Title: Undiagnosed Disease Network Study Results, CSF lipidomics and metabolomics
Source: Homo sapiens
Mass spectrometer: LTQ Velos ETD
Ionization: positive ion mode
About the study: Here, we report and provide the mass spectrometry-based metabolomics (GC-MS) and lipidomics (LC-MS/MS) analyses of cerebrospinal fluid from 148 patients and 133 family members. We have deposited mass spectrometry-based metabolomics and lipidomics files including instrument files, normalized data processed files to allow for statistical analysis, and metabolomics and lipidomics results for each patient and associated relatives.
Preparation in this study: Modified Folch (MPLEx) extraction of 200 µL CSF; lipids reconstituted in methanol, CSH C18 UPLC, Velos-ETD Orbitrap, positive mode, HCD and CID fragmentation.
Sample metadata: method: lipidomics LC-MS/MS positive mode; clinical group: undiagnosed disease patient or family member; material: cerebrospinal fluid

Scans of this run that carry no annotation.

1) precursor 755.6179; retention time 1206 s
mz = 183.975; 184.963; 185.967; 513.211; 614.449; 657.495; 695.529; 696.359; 737.742
int = 100; 26; 9; 5; 11; 4; 2; 3; 3

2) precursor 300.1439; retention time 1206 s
mz = 81.071; 109.070; 127.942; 130.091; 152.013; 154.171; 177.116; 181.034; 185.139; 186.075; 188.008; 210.182; 215.037; 231.138; 238.030; 240.154; 241.062; 242.066; 254.226; 256.081; 256.857; 258.259; 259.020; 282.190; 283.256
int = 7; 6; 4; 3; 5; 13; 12; 8; 7; 8; 11; 6; 10; 11; 11; 20; 7; 15; 17; 7; 2; 20; 10; 55; 100

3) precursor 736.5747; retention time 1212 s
mz = 125.000; 184.073; 185.077; 186.078
int = 3; 100; 25; 11

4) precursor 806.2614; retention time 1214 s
mz = 146.982; 163.060; 184.073; 223.064; 237.079; 238.080; 239.076; 311.098; 313.096; 623.501
int = 3; 3; 4; 2; 100; 25; 25; 5; 3; 6

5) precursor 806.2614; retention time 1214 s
mz = 237.056; 238.083; 239.025; 535.092; 623.569; 747.439; 755.477; 756.500; 757.151; 788.468
int = 15; 6; 6; 2; 3; 18; 2; 18; 100; 2

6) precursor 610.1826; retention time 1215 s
mz = 147.066; 149.045; 221.084; 239.095; 266.999; 281.051; 285.010; 299.062; 326.966; 344.977; 355.070; 400.984; 415.037; 418.995; 489.055
int = 5; 14; 31; 8; 11; 20; 20; 12; 3; 3; 100; 16; 10; 4; 2

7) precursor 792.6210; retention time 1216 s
mz = 184.059; 478.331; 651.596; 732.650; 733.560; 734.546; 756.554; 757.536; 774.576; 775.637
int = 3; 7; 8; 3; 15; 100; 3; 3; 13; 3

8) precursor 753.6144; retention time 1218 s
mz = 125.000; 146.982; 184.073; 570.522; 694.515
int = 3; 5; 100; 40; 18

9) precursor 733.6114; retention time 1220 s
mz = 125.000; 184.073; 185.077; 186.078
int = 2; 100; 26; 10

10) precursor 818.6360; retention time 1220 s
mz = 123.848; 134.117; 135.002; 141.865; 146.983; 162.890; 164.901; 184.073; 209.121; 258.986; 267.020; 308.146; 424.834; 454.692; 478.331; 573.984; 735.195
int = 6; 6; 6; 7; 7; 6; 6; 100; 7; 6; 7; 11; 7; 7; 10; 7; 7

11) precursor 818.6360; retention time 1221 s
mz = 184.083; 478.401; 504.398; 506.391; 518.362; 549.294; 608.491; 677.413; 690.416; 750.999; 753.610; 758.541; 759.473; 760.512; 782.244; 787.537; 795.445; 798.551; 800.655; 801.604
int = 4; 4; 7; 2; 3; 2; 6; 7; 4; 5; 11; 5; 14; 100; 5; 2; 2; 5; 10; 2

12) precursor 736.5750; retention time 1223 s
mz = 125.000; 184.073; 185.077; 186.078
int = 3; 100; 24; 10

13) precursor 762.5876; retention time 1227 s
mz = 184.012; 184.994; 186.006
int = 100; 32; 11

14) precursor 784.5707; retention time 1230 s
mz = 146.982; 147.985; 148.986; 184.074; 467.252; 468.257; 577.519; 578.522; 579.526; 599.501; 600.504; 601.507; 723.492; 724.497; 725.500; 784.574
int = 100; 9; 6; 3; 2; 3; 6; 28; 31; 13; 58; 69; 2; 32; 50; 32

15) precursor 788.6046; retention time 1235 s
mz = 183.977; 184.994; 185.983; 729.596
int = 100; 21; 6; 11

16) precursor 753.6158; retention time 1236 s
mz = 184.011; 570.572; 612.524; 694.448
int = 82; 4; 15; 100

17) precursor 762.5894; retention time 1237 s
mz = 183.978; 184.965; 185.974; 378.161; 385.153
int = 100; 32; 11; 10; 3

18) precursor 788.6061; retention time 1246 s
mz = 183.997; 184.964; 185.918; 729.515; 770.642; 771.570
int = 100; 23; 6; 3; 3; 2

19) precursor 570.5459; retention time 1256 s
mz = 121.120; 123.097; 125.063; 135.088; 137.113; 149.072; 150.181; 151.165; 153.173; 158.128; 163.104; 177.226; 207.143; 225.202; 254.271; 271.302; 272.274; 273.240; 283.274; 299.334; 327.392; 328.305; 371.307; 496.510; 511.313; 514.587; 534.422; 552.487; 553.414; 554.373
int = 6; 6; 3; 9; 6; 5; 2; 4; 2; 4; 3; 2; 5; 45; 22; 7; 100; 4; 2; 2; 3; 15; 12; 13; 2; 4; 9; 42; 29; 2

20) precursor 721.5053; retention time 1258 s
mz = 104.107; 125.000; 184.073; 185.077; 264.268; 265.271; 538.571; 551.331
int = 3; 2; 100; 14; 7; 3; 3; 2

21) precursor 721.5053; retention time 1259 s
mz = 184.008; 184.964; 264.292; 283.330; 318.807; 481.192; 502.280; 533.424; 537.621; 538.611; 541.778; 547.312; 551.699; 580.458; 589.533; 591.085; 596.577; 597.619; 619.617; 631.798; 633.284; 636.171; 646.590; 647.392; 661.504; 662.515; 663.480; 675.609; 685.557; 686.809; 689.425; 702.659; 703.531; 704.601; 710.686; 711.553
int = 92; 10; 6; 4; 4; 3; 3; 3; 19; 23; 3; 4; 9; 9; 3; 3; 4; 4; 3; 4; 5; 6; 4; 5; 100; 72; 7; 4; 3; 3; 3; 4; 21; 27; 4; 4

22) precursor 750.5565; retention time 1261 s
mz = 121.932; 146.982; 194.092; 208.021; 227.792; 228.852; 387.289; 493.122; 497.661; 541.651; 551.329; 626.526; 656.304; 721.179; 728.066
int = 32; 90; 34; 28; 28; 31; 99; 28; 28; 29; 100; 58; 33; 28; 33

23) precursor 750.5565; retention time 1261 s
mz = 175.030; 281.082; 359.279; 360.861; 364.190; 371.075; 387.187; 390.202; 392.220; 465.334; 496.325; 510.265; 604.549; 607.402; 609.546; 625.449; 626.539; 651.419; 652.469; 663.348; 664.287; 687.885; 690.651; 692.362; 706.505; 707.605; 714.229; 718.635; 730.974; 732.441; 733.601
int = 4; 6; 2; 2; 86; 2; 45; 4; 3; 2; 39; 3; 5; 12; 4; 52; 100; 5; 5; 71; 7; 2; 4; 8; 2; 2; 2; 7; 4; 12; 6

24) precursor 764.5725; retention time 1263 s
mz = 184.048; 226.959; 314.849; 325.139; 335.253; 343.217; 344.209; 361.366; 371.020; 386.345; 404.387; 459.137; 460.222; 461.141; 479.079; 480.219; 537.178; 541.667; 555.432; 572.511; 623.421; 651.444; 663.530; 675.684; 679.384; 688.467; 689.387; 704.748; 706.525; 728.828; 729.621; 731.273; 745.474; 746.490; 747.552; 748.662
int = 55; 11; 13; 10; 20; 33; 16; 20; 10; 19; 60; 24; 29; 20; 100; 29; 10; 11; 20; 12; 87; 36; 37; 19; 19; 51; 50; 19; 20; 13; 26; 14; 30; 66; 70; 65

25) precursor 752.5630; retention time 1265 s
mz = 184.009; 266.230; 363.270; 364.240; 389.323; 390.257; 611.453; 664.579; 665.482; 734.624; 735.551
int = 8; 7; 6; 100; 46; 29; 64; 3; 6; 20; 3

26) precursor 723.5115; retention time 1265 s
mz = 284.336; 309.218; 343.185; 363.124; 377.259; 467.299; 531.289; 551.396; 577.753; 582.577; 587.215; 599.438; 603.654; 607.060; 608.344; 625.458; 638.274; 649.188; 659.799; 661.624; 663.341; 664.370; 669.890; 679.447; 680.592; 687.489; 688.507; 690.275; 705.317; 706.211; 714.359
int = 2; 2; 4; 2; 2; 2; 2; 2; 2; 3; 3; 40; 2; 4; 6; 3; 5; 3; 3; 2; 37; 100; 2; 4; 19; 6; 3; 3; 10; 8; 4

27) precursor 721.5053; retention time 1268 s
mz = 184.052; 186.196; 197.014; 237.057; 255.171; 281.162; 283.195; 291.077; 331.233; 430.151; 479.258; 495.358; 510.512; 521.366; 574.524; 575.415; 584.521; 596.548; 611.166; 637.039; 661.187; 662.319; 663.273; 665.505; 679.523; 682.588; 684.749; 685.748; 703.615; 704.703
int = 100; 10; 16; 11; 38; 5; 81; 29; 15; 28; 5; 8; 10; 22; 8; 34; 13; 13; 5; 53; 28; 12; 16; 17; 20; 23; 60; 33; 47; 35

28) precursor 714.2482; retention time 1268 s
mz = 206.975; 223.018; 236.989; 311.034; 355.020; 371.013; 384.987; 428.968; 445.027; 459.016; 533.054; 607.203
int = 6; 3; 100; 16; 8; 12; 7; 2; 6; 6; 3; 3

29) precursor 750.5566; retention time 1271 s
mz = 147.157; 161.973; 170.821; 184.073; 185.077; 186.078; 250.781; 311.916; 320.968; 495.239; 551.314; 625.664
int = 6; 6; 6; 100; 19; 8; 7; 5; 6; 10; 12; 6

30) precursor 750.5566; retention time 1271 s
mz = 184.052; 185.055; 186.015; 193.239; 209.242; 223.237; 251.075; 265.166; 283.057; 306.176; 320.198; 361.168; 364.297; 390.134; 421.266; 447.349; 465.370; 477.254; 478.302; 496.217; 508.341; 515.438; 521.341; 587.520; 603.483; 607.284; 609.567; 663.395; 664.424; 674.410; 676.173; 689.882; 692.439; 704.453; 707.484; 733.614
int = 82; 20; 8; 4; 4; 3; 6; 9; 9; 3; 3; 5; 8; 8; 3; 3; 9; 4; 6; 4; 10; 3; 6; 6; 8; 13; 11; 100; 7; 9; 4; 17; 7; 5; 4; 10

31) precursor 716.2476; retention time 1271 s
mz = 221.084; 237.079; 238.080; 239.076; 311.098; 312.099; 313.095
int = 3; 100; 29; 34; 4; 2; 3

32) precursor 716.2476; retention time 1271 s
mz = 206.989; 223.091; 237.084; 238.124; 239.077; 311.099; 312.110; 313.141; 355.128; 356.161; 357.176; 371.096; 372.143; 373.177; 385.054; 386.075; 387.116; 431.185; 445.190; 446.294; 447.230; 461.265; 534.324; 535.148; 609.132
int = 6; 4; 100; 41; 41; 13; 8; 9; 5; 3; 6; 6; 4; 11; 4; 4; 4; 2; 3; 3; 8; 7; 2; 5; 4

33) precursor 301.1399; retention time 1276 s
mz = 99.106; 113.112; 122.937; 127.079; 136.110; 136.966; 161.127; 165.088; 169.189; 170.809; 188.078; 201.059; 213.105; 219.014; 237.208; 240.197; 241.128; 245.118; 253.239; 255.287; 259.138; 260.024; 283.219; 284.187
int = 8; 8; 10; 3; 5; 3; 3; 3; 7; 4; 2; 2; 2; 2; 3; 100; 24; 9; 8; 4; 10; 2; 16; 9

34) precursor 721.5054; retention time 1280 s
mz = 183.983; 184.991; 643.657; 661.463; 702.827; 703.598; 704.471
int = 100; 11; 2; 7; 2; 5; 3

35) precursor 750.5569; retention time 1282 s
mz = 184.142; 206.127; 364.280; 387.259; 462.282; 490.243; 506.319; 538.405; 561.445; 592.456; 603.414; 609.623; 618.260; 620.562; 626.461; 635.320; 652.480; 663.354; 664.757; 666.197; 673.738; 675.326; 676.403; 687.628; 689.852; 690.759; 691.556; 692.447; 697.481; 704.612; 707.455; 715.658; 731.956; 732.678; 733.671; 741.903
int = 30; 7; 14; 10; 8; 7; 11; 8; 5; 7; 7; 14; 6; 12; 28; 10; 9; 72; 8; 7; 10; 6; 9; 6; 8; 20; 100; 16; 9; 6; 9; 13; 23; 36; 11; 8

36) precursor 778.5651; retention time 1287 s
mz = 295.288; 385.245; 386.259; 387.252; 389.297; 390.259; 392.295; 393.260; 394.253; 637.530; 743.544; 759.592; 760.540
int = 3; 19; 33; 22; 20; 52; 73; 100; 48; 5; 3; 7; 30

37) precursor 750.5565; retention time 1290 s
mz = 91.024; 96.010; 184.073; 185.077; 186.077; 187.082; 262.844; 467.961; 647.993; 653.161
int = 3; 4; 100; 53; 47; 5; 3; 4; 4; 4

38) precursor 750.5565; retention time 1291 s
mz = 184.024; 185.053; 185.989; 187.062; 289.181; 364.366; 387.346; 402.370; 412.296; 451.338; 455.306; 459.356; 506.444; 520.350; 575.470; 609.648; 626.510; 660.602; 663.423; 665.106; 665.818; 674.561; 686.818; 687.455; 690.640; 691.786; 692.439; 697.666; 707.585; 714.535; 715.671; 720.487; 728.939; 731.754; 732.461; 733.634
int = 100; 56; 35; 10; 7; 11; 14; 9; 19; 5; 8; 5; 6; 6; 5; 11; 26; 9; 55; 11; 5; 6; 6; 6; 26; 18; 5; 6; 17; 8; 11; 6; 5; 8; 35; 23

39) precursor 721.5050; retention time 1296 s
mz = 183.984; 185.078; 283.229; 421.255; 483.452; 537.518; 589.380; 617.643; 636.310; 637.181; 661.408; 673.761; 677.527; 694.557; 702.341; 703.619; 704.522
int = 100; 12; 2; 2; 2; 3; 3; 3; 3; 2; 19; 2; 2; 4; 3; 15; 10

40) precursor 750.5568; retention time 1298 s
mz = 163.830; 184.073; 185.077; 186.077; 186.939; 187.081; 198.924; 248.980; 273.201; 282.122; 320.978; 334.706; 404.975; 444.881; 551.350; 580.172; 604.641; 604.696; 688.900; 727.282; 730.338
int = 5; 100; 46; 37; 5; 9; 6; 5; 5; 6; 5; 6; 5; 5; 6; 5; 5; 5; 5; 7; 5
